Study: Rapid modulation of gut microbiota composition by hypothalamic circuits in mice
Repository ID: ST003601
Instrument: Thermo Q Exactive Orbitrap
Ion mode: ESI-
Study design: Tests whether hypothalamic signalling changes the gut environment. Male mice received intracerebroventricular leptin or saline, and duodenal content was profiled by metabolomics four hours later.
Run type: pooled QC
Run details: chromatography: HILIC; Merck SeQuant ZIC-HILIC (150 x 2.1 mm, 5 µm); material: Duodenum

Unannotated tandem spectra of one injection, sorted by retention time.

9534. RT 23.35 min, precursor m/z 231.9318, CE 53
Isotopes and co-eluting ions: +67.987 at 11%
mass/charge: 61.9883; 91.9919; 99.9268; 189.0293
intensity: 100; 15; 15; 11

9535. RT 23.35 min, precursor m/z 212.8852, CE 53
mass/charge: 50.9952; 57.9758; 61.9885; 68.0460; 90.0026; 120.9003; 184.9025
intensity: 19; 27; 100; 20; 24; 97; 25

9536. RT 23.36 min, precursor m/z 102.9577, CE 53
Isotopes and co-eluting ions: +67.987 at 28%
mass/charge: 50.3960; 55.9657; 71.4402; 76.0256
intensity: 82; 87; 96; 100

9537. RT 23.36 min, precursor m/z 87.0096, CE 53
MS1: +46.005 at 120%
mass/charge: 50.7180; 53.8245; 83.8663
intensity: 82; 88; 100

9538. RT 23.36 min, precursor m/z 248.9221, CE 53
mass/charge: 52.2412; 62.8539; 71.1176; 71.9736; 77.5230; 77.6014; 79.1744; 91.9926; 99.9270; 118.3053; 189.7059
intensity: 38; 41; 42; 45; 45; 49; 42; 100; 55; 51; 50

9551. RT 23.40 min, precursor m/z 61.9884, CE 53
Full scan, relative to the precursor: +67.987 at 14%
mass/charge: 61.9883
intensity: 100

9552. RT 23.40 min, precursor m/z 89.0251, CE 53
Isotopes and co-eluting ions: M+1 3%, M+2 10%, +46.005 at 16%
mass/charge: 62.2251; 63.3121; 70.1435; 71.0142; 73.6142; 87.0095; 89.0251
intensity: 2; 2; 2; 3; 2; 2; 100

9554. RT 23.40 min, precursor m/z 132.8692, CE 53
mass/charge: 68.9959; 69.0470; 118.8895; 132.8693
intensity: 53; 13; 14; 100

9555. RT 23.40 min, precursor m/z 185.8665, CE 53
mass/charge: 55.8998; 57.9755; 61.9883; 75.0903; 139.8741; 142.1540; 157.8848
intensity: 9; 11; 100; 10; 82; 12; 37

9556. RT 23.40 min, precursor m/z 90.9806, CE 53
mass/charge: 51.9119; 64.8510; 89.2809
intensity: 74; 86; 100

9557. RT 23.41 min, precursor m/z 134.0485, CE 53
mass/charge: 55.3723; 60.6180; 91.9913; 102.6432; 107.0372; 134.0488
intensity: 17; 17; 56; 22; 34; 100

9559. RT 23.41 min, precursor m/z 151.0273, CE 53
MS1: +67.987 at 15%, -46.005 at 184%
mass/charge: 53.1568; 54.2430; 54.2695; 60.4261; 61.5134; 64.9945; 69.0638; 90.2385; 90.7854; 93.6208; 98.2673; 148.6927; 151.0270
intensity: 80; 92; 87; 96; 86; 81; 90; 85; 96; 85; 93; 100; 92

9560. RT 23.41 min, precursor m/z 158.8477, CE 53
mass/charge: 77.4023; 91.9941; 107.9245; 158.8477
intensity: 37; 48; 41; 100

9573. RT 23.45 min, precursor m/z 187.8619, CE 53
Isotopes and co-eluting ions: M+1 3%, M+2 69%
mass/charge: 61.9883; 141.8695; 159.8802; 187.8620
intensity: 100; 57; 40; 6

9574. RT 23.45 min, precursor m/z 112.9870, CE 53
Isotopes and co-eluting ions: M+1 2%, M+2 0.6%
mass/charge: 68.9959; 91.9905; 112.9869
intensity: 100; 3; 5

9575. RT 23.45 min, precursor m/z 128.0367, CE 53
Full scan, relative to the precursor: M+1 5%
mass/charge: 65.0415; 91.9925; 115.9365; 128.0368
intensity: 7; 12; 6; 100

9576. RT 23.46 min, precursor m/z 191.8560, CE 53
mass/charge: 61.9883; 145.8639; 163.8737; 191.8560
intensity: 100; 39; 27; 6

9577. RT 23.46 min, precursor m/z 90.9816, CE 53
mass/charge: 50.0796; 73.3346; 77.4222
intensity: 87; 100; 100

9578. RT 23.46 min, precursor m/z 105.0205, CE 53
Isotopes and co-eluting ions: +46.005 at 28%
mass/charge: 59.0138; 59.2591; 61.8876; 87.6405
intensity: 100; 9; 9; 12

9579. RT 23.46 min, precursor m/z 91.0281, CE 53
mass/charge: 51.6415; 59.3896; 60.3074; 70.6199
intensity: 77; 81; 83; 100

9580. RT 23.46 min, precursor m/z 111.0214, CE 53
mass/charge: 56.6151; 59.5112; 59.7458; 64.8760; 67.0862; 75.8461; 91.9895; 111.0221
intensity: 42; 44; 43; 41; 43; 42; 100; 57

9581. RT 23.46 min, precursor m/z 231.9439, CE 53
mass/charge: 61.9884; 66.8890; 91.9902; 113.8660
intensity: 100; 8; 12; 9

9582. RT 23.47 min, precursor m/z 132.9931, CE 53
mass/charge: 64.9056; 68.9960; 71.0144
intensity: 31; 100; 40

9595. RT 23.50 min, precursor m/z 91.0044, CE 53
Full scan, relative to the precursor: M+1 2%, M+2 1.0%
mass/charge: 65.9157
intensity: 100

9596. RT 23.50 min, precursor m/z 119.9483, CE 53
mass/charge: 58.8331; 61.9884; 62.9716; 66.7844; 91.9892
intensity: 4; 100; 4; 4; 5

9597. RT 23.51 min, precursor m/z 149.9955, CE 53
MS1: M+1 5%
mass/charge: 58.9505; 74.6110; 80.0994; 91.9917
intensity: 77; 74; 74; 100

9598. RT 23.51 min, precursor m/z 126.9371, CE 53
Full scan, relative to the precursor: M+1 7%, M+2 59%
mass/charge: 50.4713; 51.4575; 80.1817; 82.9466; 96.9366; 119.1862
intensity: 13; 11; 16; 100; 15; 14

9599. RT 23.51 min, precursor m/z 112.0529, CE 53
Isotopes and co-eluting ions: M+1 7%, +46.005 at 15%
mass/charge: 56.2523; 58.8075; 71.2259; 91.9884; 91.9933; 112.0532
intensity: 9; 10; 10; 15; 12; 100

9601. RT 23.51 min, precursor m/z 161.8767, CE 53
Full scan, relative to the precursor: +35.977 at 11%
mass/charge: 52.7297; 53.5784; 59.6894; 60.2707; 95.2418; 143.8667; 152.4472; 156.0837; 161.8774
intensity: 23; 23; 22; 22; 28; 100; 28; 28; 80

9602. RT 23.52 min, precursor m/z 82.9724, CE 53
mass/charge: 56.6524; 60.5186; 69.3199; 73.5465; 78.1070
intensity: 70; 73; 77; 75; 100

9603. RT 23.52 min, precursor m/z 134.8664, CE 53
mass/charge: 65.0144; 66.0100; 70.0136; 89.0256; 91.9912; 92.0262; 134.8669
intensity: 49; 13; 9; 29; 22; 100; 81

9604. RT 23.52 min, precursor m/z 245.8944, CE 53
mass/charge: 61.9884; 65.0581; 68.0834; 91.9914
intensity: 100; 2; 2; 6

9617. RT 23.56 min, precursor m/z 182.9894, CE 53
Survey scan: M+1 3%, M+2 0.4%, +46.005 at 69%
mass/charge: 68.9959; 112.9871
intensity: 100; 23

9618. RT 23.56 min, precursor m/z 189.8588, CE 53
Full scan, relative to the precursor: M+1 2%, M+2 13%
mass/charge: 61.9884; 143.8665; 161.8769; 189.8591
intensity: 100; 69; 41; 6

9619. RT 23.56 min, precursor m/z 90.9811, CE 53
mass/charge: 58.5250; 60.3186; 86.9972
intensity: 65; 76; 100

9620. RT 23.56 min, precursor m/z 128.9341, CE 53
mass/charge: 51.1912; 51.5873; 56.0647; 57.2370; 69.6617; 80.0418; 84.9437; 94.7713; 124.7374
intensity: 20; 18; 20; 19; 17; 23; 100; 22; 24

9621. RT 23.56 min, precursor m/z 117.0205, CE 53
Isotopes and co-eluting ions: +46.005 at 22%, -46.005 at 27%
mass/charge: 59.9647; 73.0298; 91.9897; 99.9268
intensity: 20; 100; 41; 27

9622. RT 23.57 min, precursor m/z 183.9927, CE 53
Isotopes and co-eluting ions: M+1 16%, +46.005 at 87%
mass/charge: 57.9756; 68.9958; 69.9993; 91.9917; 105.8756; 113.9904
intensity: 19; 100; 48; 16; 11; 25

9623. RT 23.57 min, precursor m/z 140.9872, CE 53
mass/charge: 62.5273; 92.1126; 98.5637
intensity: 78; 100; 82

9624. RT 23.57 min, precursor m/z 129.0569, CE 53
mass/charge: 72.0454; 84.9437; 91.9891; 91.9942
intensity: 23; 100; 38; 37

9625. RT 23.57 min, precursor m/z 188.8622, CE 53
mass/charge: 61.9884; 62.0848; 124.8927; 142.8694
intensity: 100; 14; 33; 31

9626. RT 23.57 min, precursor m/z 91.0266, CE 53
mass/charge: 53.2185; 61.9417; 64.6135; 66.9618; 67.2970; 80.5678
intensity: 100; 78; 92; 78; 96; 91

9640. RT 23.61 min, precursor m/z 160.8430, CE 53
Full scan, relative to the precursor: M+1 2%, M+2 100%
mass/charge: 59.9207; 91.9910; 137.1456; 160.8434
intensity: 3; 5; 3; 100

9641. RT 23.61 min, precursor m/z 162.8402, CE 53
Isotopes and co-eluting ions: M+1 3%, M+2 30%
mass/charge: 61.9883; 89.0371; 89.0427; 91.9912; 162.8405
intensity: 12; 3; 3; 7; 100

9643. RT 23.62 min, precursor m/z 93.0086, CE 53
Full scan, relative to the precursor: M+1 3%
mass/charge: 51.8732; 56.9953; 58.2728; 81.1361; 84.5780; 93.0103
intensity: 54; 58; 53; 77; 60; 100

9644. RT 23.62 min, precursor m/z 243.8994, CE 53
mass/charge: 61.9883; 68.0621; 139.9593; 225.8545
intensity: 100; 2; 3; 3

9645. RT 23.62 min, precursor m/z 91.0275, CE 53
mass/charge: 54.0405; 54.9507; 60.0785; 60.9147; 61.0092; 66.0067; 68.9858; 76.9371; 77.0494; 82.8731; 87.0478
intensity: 75; 73; 94; 90; 84; 83; 100; 100; 86; 95; 89

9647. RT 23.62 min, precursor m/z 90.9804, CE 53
mass/charge: 51.5139; 65.0328
intensity: 89; 100

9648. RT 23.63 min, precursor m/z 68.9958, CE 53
mass/charge: 50.0195; 53.4988; 56.4104; 57.2009; 58.9912
intensity: 82; 96; 86; 86; 100

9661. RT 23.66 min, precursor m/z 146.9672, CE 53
mass/charge: 61.9883
intensity: 100

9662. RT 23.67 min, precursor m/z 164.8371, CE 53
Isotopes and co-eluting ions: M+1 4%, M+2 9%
mass/charge: 63.0007; 91.9900; 151.8740; 164.8377
intensity: 11; 27; 13; 100

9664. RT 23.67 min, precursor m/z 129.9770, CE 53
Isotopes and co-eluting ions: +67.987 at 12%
mass/charge: 58.8787; 61.9883; 74.9631; 85.8005; 112.8224
intensity: 3; 100; 3; 3; 3

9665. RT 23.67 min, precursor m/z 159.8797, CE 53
mass/charge: 61.9884; 91.9909; 141.8696; 159.8803
intensity: 83; 28; 100; 70

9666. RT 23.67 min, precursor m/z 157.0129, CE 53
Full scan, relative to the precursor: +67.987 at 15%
mass/charge: 58.8955; 72.9667; 89.0252; 149.1368
intensity: 27; 25; 100; 38

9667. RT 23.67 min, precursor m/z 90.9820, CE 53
mass/charge: 52.5002; 59.1292; 65.8356; 67.1915; 68.0370; 68.9872; 69.9218; 81.2359
intensity: 73; 72; 77; 78; 100; 96; 84; 84

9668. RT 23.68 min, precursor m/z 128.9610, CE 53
mass/charge: 63.1037; 74.2681; 74.6542; 77.2533; 84.9435
intensity: 18; 19; 21; 19; 100

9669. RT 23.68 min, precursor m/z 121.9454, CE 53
mass/charge: 61.9884; 78.8797; 91.9917; 94.0307
intensity: 100; 12; 26; 32

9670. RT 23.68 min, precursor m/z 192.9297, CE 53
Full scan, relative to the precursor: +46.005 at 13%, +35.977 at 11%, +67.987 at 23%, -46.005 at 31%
mass/charge: 61.9885; 89.9266; 91.9909; 96.8622; 107.9117
intensity: 56; 76; 100; 64; 60

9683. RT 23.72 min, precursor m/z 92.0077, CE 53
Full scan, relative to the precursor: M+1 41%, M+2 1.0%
mass/charge: 50.8336; 59.2877; 63.2596; 67.8617; 68.2239
intensity: 85; 94; 96; 87; 100

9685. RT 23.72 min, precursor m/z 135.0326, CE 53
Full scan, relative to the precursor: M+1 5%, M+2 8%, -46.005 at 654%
mass/charge: 65.0146; 89.0252; 91.9906; 92.0262; 132.0536; 135.0326
intensity: 35; 24; 11; 100; 8; 58

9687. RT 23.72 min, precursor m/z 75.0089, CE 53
mass/charge: 51.0807; 51.3851; 58.7667; 65.4593; 66.2931; 75.0090
intensity: 11; 9; 12; 11; 10; 100

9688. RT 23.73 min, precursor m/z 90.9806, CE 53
mass/charge: 54.1171; 56.3013; 68.1499; 70.2441; 84.5148
intensity: 73; 81; 100; 92; 92

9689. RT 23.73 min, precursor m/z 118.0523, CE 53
mass/charge: 60.9077; 67.0518; 74.0250; 91.9890; 109.0787; 113.9531
intensity: 50; 50; 100; 59; 62; 62

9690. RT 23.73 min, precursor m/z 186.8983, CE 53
mass/charge: 61.9884; 83.9022; 91.9896; 122.8957
intensity: 100; 9; 11; 54

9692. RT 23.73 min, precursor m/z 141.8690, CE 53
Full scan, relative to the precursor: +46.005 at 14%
mass/charge: 54.9866; 56.9097; 76.6818; 91.9929; 99.7275; 133.3621
intensity: 51; 54; 60; 100; 68; 67

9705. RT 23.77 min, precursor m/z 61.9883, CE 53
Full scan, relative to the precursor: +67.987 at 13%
mass/charge: 61.9883
intensity: 100

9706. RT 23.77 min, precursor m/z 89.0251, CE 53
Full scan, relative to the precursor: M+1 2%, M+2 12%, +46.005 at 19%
mass/charge: 58.4226; 64.0934; 67.3529; 71.0142; 87.2304; 89.0251
intensity: 2; 2; 2; 4; 2; 100

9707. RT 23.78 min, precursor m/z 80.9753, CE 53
mass/charge: 58.4644; 61.1996; 66.2078; 77.0178
intensity: 80; 100; 89; 95

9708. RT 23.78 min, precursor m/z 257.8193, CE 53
mass/charge: 59.8992; 65.6741; 88.4913; 184.8771; 203.9299; 244.3943
intensity: 67; 63; 61; 100; 73; 70

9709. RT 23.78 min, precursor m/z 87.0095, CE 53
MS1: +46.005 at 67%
mass/charge: 69.0152
intensity: 100

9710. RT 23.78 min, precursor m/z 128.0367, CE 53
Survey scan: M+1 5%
mass/charge: 65.7301; 72.2566; 84.9440; 91.9933; 101.3000
intensity: 24; 26; 100; 39; 28

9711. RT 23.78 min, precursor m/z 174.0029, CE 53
mass/charge: 61.9884; 88.8897; 128.0374; 143.9931
intensity: 100; 13; 16; 12

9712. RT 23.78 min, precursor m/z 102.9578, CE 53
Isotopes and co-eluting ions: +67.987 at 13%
mass/charge: 55.6184; 55.6721; 57.7469; 65.5251; 91.9913
intensity: 39; 41; 43; 41; 100

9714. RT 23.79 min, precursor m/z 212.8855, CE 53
mass/charge: 61.9884; 91.9899; 101.9846; 114.8833; 120.9003
intensity: 72; 29; 14; 15; 100

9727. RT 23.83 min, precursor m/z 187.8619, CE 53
mass/charge: 61.9883; 141.8694; 159.8800; 187.8624
intensity: 100; 61; 41; 5

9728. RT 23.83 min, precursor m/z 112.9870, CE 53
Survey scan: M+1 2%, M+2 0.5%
mass/charge: 68.9958; 112.9865
intensity: 100; 2

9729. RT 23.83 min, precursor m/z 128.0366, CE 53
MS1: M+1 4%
mass/charge: 70.0253; 74.1430; 90.6149; 91.9904; 101.8211; 105.7509; 108.2760; 108.2848; 124.6975; 128.0368
intensity: 7; 6; 8; 15; 7; 8; 6; 6; 7; 100

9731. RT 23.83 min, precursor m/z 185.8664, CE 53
mass/charge: 57.9756; 61.9883; 63.0951; 65.9054; 78.0630; 139.8745; 157.8847
intensity: 14; 100; 8; 8; 9; 52; 30

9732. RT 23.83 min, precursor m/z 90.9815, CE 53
mass/charge: 66.1417; 69.4843; 79.9172
intensity: 99; 97; 100

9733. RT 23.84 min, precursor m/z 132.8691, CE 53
mass/charge: 68.9959; 79.0327; 91.9921; 115.1400; 132.8696
intensity: 49; 13; 20; 12; 100

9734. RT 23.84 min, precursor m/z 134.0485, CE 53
mass/charge: 91.9885; 91.9935; 92.0262; 108.8793; 134.0489
intensity: 34; 42; 26; 18; 100

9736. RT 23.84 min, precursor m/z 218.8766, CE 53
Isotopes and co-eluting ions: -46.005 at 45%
mass/charge: 61.9883; 77.0328; 82.9550; 91.9909; 107.8476; 115.0759; 152.9035; 154.9485
intensity: 100; 9; 10; 19; 10; 11; 10; 11

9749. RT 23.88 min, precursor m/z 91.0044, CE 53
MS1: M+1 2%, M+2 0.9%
mass/charge: 53.4482; 56.6023; 58.8587; 62.3335; 78.6296; 85.9054
intensity: 79; 79; 85; 80; 100; 91

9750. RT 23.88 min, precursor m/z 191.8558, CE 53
mass/charge: 61.9883; 145.8640; 163.8747; 174.9394
intensity: 100; 48; 27; 7

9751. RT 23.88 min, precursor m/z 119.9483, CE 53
mass/charge: 61.9883; 78.9742; 91.9902; 115.9886
intensity: 100; 5; 7; 5

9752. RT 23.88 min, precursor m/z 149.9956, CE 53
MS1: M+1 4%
mass/charge: 109.9959; 122.0021; 144.0620; 147.1118; 149.9962
intensity: 82; 92; 92; 92; 100

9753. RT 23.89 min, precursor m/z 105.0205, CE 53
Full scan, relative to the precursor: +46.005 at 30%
mass/charge: 50.4810; 59.0137; 61.3384; 65.4141; 69.4548; 86.8051
intensity: 10; 100; 12; 10; 11; 11

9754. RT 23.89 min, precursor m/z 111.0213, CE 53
mass/charge: 62.2120; 72.2290; 93.2147; 111.0215
intensity: 56; 57; 58; 100

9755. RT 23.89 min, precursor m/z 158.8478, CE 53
mass/charge: 56.5288; 62.8954; 139.2322; 155.4515; 158.8481
intensity: 33; 37; 44; 40; 100

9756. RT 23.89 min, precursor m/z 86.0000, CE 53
mass/charge: 50.0713; 60.1740; 73.9876; 80.8181; 83.3493; 86.0002
intensity: 96; 78; 91; 75; 91; 100

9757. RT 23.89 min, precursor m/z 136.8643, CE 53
mass/charge: 56.2556; 57.1036; 91.9913; 136.8640
intensity: 29; 33; 55; 100
